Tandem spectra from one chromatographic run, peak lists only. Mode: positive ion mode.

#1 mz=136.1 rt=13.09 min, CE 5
74.6 / 156, 93.0 / 278, 95.1 / 539, 97.0 / 285, 97.1 / 139, 98.1 / 252, 99.0 / 530, 107.8 / 130, 121.0 / 148, 136.0 / 209, 136.1 / 122, 136.1 / 999, 136.2 / 148, 136.3 / 278

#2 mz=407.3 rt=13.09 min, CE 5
89.1 / 109, 153.1 / 255, 154.4 / 372, 227.2 / 168, 240.2 / 139, 312.2 / 139, 363.3 / 124, 407.3 / 102, 407.3 / 999

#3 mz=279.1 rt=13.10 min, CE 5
54.0 / 29, 54.3 / 28, 58.2 / 67, 66.7 / 41, 67.0 / 58, 69.4 / 44, 70.3 / 35, 75.1 / 30, 104.6 / 34, 116.9 / 42, 123.5 / 34, 131.1 / 34, 148.1 / 57, 166.1 / 34, 169.6 / 29, 170.7 / 31, 172.8 / 31, 173.1 / 56, 183.0 / 41, 186.4 / 28, 195.1 / 28, 201.0 / 420, 202.0 / 40, 202.1 / 75, 215.3 / 51, 223.2 / 33, 230.4 / 64, 239.5 / 40, 240.9 / 29, 242.3 / 29, 246.4 / 30, 247.2 / 30, 255.7 / 29, 257.9 / 36, 260.5 / 51, 279.1 / 999

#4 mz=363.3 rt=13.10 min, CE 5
57.2 / 169, 77.2 / 85, 89.1 / 72, 90.5 / 72, 156.8 / 144, 182.0 / 155, 195.1 / 108, 208.4 / 77, 226.5 / 129, 228.5 / 98, 243.0 / 93, 261.2 / 113, 262.8 / 268, 274.8 / 83, 287.6 / 88, 291.4 / 93, 303.3 / 77, 304.2 / 124, 311.4 / 77, 315.6 / 93, 334.9 / 98, 347.2 / 93, 363.1 / 191, 363.3 / 999

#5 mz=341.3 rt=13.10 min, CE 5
72.6 / 128, 91.6 / 96, 96.4 / 128, 99.0 / 77, 148.6 / 45, 149.3 / 51, 173.2 / 48, 177.1 / 51, 206.9 / 121, 240.2 / 185, 262.9 / 54, 264.7 / 57, 285.4 / 48, 301.1 / 112, 315.1 / 61, 328.1 / 96, 341.2 / 48, 341.3 / 219, 341.3 / 999, 341.4 / 118

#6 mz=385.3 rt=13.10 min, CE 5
115.0 / 21, 130.4 / 94, 149.0 / 28, 237.5 / 35, 244.0 / 51, 254.1 / 28, 263.1 / 47, 315.0 / 32, 347.2 / 34, 378.0 / 86, 385.3 / 76, 385.3 / 999, 385.6 / 22

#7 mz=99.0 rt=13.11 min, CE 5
98.1 / 500, 98.4 / 999

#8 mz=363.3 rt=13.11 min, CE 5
89.1 / 353, 97.1 / 73, 145.1 / 88, 169.2 / 288, 177.1 / 116, 196.1 / 78, 207.6 / 200, 222.0 / 107, 222.9 / 74, 236.6 / 163, 251.0 / 88, 255.2 / 163, 287.9 / 163, 313.8 / 74, 342.2 / 149, 363.2 / 65, 363.3 / 999, 363.3 / 293, 363.7 / 74

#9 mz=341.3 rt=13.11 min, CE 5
189.2 / 30, 301.1 / 74, 341.0 / 37, 341.0 / 19, 341.2 / 26, 341.2 / 19, 341.3 / 999, 341.3 / 53

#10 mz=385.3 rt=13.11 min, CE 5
123.0 / 31, 171.1 / 29, 300.9 / 29, 385.2 / 40, 385.3 / 999

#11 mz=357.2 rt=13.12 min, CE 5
50.8 / 90, 53.9 / 93, 65.2 / 83, 78.0 / 76, 89.2 / 86, 93.4 / 143, 95.4 / 80, 100.1 / 83, 114.5 / 86, 119.4 / 96, 125.9 / 80, 132.5 / 133, 136.0 / 116, 159.8 / 156, 183.9 / 146, 195.7 / 83, 201.6 / 76, 201.8 / 113, 212.8 / 166, 215.2 / 83, 220.9 / 90, 255.6 / 153, 265.6 / 109, 269.5 / 83, 274.3 / 86, 278.6 / 83, 291.8 / 93, 298.9 / 119, 303.3 / 83, 305.9 / 73, 314.8 / 123, 325.2 / 126, 333.8 / 242, 334.3 / 90, 345.5 / 86, 357.2 / 999

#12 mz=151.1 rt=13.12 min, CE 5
98.1 / 280, 111.1 / 999, 112.1 / 415, 114.0 / 300, 116.1 / 400, 124.1 / 440, 151.1 / 859

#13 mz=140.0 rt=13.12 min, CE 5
56.1 / 283, 99.0 / 999, 99.1 / 567, 101.0 / 292, 102.0 / 313, 122.1 / 239, 140.0 / 686, 140.1 / 657

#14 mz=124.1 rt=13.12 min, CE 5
95.1 / 228, 99.0 / 118, 106.0 / 142, 124.1 / 999

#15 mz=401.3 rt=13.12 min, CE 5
56.5 / 999, 115.1 / 307, 169.1 / 252, 271.1 / 241, 282.4 / 252, 365.9 / 299, 401.3 / 992, 401.3 / 489

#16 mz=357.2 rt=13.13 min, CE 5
225.1 / 57, 254.4 / 67, 255.2 / 57, 263.1 / 64, 268.0 / 84, 269.0 / 121, 325.4 / 61, 345.0 / 57, 348.3 / 67, 357.1 / 77, 357.1 / 54, 357.2 / 77, 357.2 / 94, 357.2 / 999

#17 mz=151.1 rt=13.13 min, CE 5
71.4 / 456, 84.1 / 310, 109.1 / 202, 111.1 / 418, 123.1 / 362, 136.1 / 202, 151.1 / 999, 151.1 / 666, 151.4 / 350

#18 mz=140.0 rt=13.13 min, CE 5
96.1 / 275, 98.1 / 302, 99.0 / 999, 100.1 / 186, 101.1 / 256, 104.0 / 372, 126.1 / 500, 140.0 / 825, 140.1 / 395, 140.1 / 337, 140.1 / 174

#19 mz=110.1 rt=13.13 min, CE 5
50.4 / 493, 50.7 / 391, 53.8 / 434, 57.2 / 369, 58.7 / 955, 60.1 / 347, 65.2 / 413, 70.5 / 868, 71.2 / 347, 75.5 / 387, 78.8 / 391, 79.2 / 999, 85.1 / 760, 92.8 / 326, 93.9 / 361, 95.5 / 326, 97.2 / 564, 99.6 / 608, 110.1 / 470, 110.1 / 393

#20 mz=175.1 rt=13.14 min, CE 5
59.0 / 403, 83.1 / 826, 122.1 / 634, 135.1 / 999, 137.1 / 288, 157.0 / 557, 157.7 / 383, 161.1 / 596, 162.1 / 845

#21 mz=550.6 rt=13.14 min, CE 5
50.3 / 221, 89.2 / 100, 105.0 / 153, 192.5 / 111, 204.2 / 258, 213.6 / 90, 247.8 / 95, 276.6 / 90, 360.8 / 105, 361.8 / 206, 375.0 / 90, 423.5 / 95, 437.7 / 158, 439.0 / 90, 456.7 / 121, 464.0 / 153, 477.9 / 364, 481.5 / 158, 481.7 / 185, 487.8 / 74, 503.7 / 285, 510.1 / 153, 524.5 / 90, 539.2 / 95, 543.8 / 90, 550.6 / 287, 550.6 / 999

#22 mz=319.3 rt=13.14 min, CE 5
80.1 / 534, 89.1 / 310, 90.1 / 293, 106.9 / 999, 112.1 / 310, 122.4 / 878, 169.2 / 362, 192.5 / 603, 206.1 / 310, 207.1 / 310, 224.2 / 310, 251.0 / 551, 252.0 / 362, 319.2 / 362

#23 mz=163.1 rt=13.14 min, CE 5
61.0 / 512, 97.1 / 877, 97.1 / 536, 107.1 / 703, 124.1 / 366, 124.1 / 463, 125.1 / 585, 126.0 / 536, 126.1 / 901, 139.1 / 634, 143.0 / 463, 147.1 / 439, 158.3 / 999, 158.9 / 999, 163.1 / 658, 163.1 / 536, 163.1 / 730, 163.1 / 497

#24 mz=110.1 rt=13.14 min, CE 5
109.1 / 99, 110.1 / 999

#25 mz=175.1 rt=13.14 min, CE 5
106.0 / 239, 134.0 / 239, 134.1 / 893, 135.1 / 415, 150.1 / 287, 160.1 / 559, 175.1 / 999, 175.1 / 332

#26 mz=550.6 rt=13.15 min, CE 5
104.1 / 125, 202.0 / 65, 353.6 / 121, 418.3 / 117, 493.4 / 138, 550.4 / 82, 550.5 / 99, 550.6 / 999

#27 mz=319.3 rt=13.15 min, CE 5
50.5 / 819, 59.1 / 420, 151.1 / 799, 151.1 / 476, 222.1 / 599, 225.1 / 400, 300.2 / 539, 307.1 / 839, 319.1 / 539, 319.1 / 999, 319.3 / 679, 319.3 / 340

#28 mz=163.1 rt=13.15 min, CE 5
84.9 / 147, 96.0 / 200, 105.0 / 147, 105.0 / 168, 107.0 / 189, 109.1 / 315, 124.1 / 294, 125.0 / 179, 125.1 / 315, 126.1 / 210, 137.1 / 358, 137.1 / 610, 148.1 / 242, 161.3 / 158, 163.1 / 158, 163.1 / 999

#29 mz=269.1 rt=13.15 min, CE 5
50.8 / 106, 52.5 / 68, 52.8 / 84, 53.3 / 60, 57.2 / 68, 69.0 / 84, 72.8 / 74, 77.6 / 133, 80.0 / 125, 87.3 / 82, 89.5 / 65, 96.2 / 54, 105.1 / 65, 108.0 / 106, 116.9 / 60, 130.2 / 57, 131.9 / 87, 134.1 / 54, 141.7 / 114, 148.4 / 71, 162.2 / 87, 162.4 / 60, 174.0 / 169, 191.6 / 68, 199.0 / 101, 214.3 / 60, 224.1 / 163, 224.4 / 106, 229.2 / 65, 232.9 / 82, 236.0 / 76, 241.1 / 202, 252.3 / 63, 253.2 / 60, 269.1 / 999, 269.2 / 57

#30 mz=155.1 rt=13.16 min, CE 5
61.7 / 243, 112.1 / 297, 114.0 / 500, 116.0 / 216, 116.0 / 225, 141.8 / 270, 155.1 / 999

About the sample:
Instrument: Waters SYNAPT G2-S
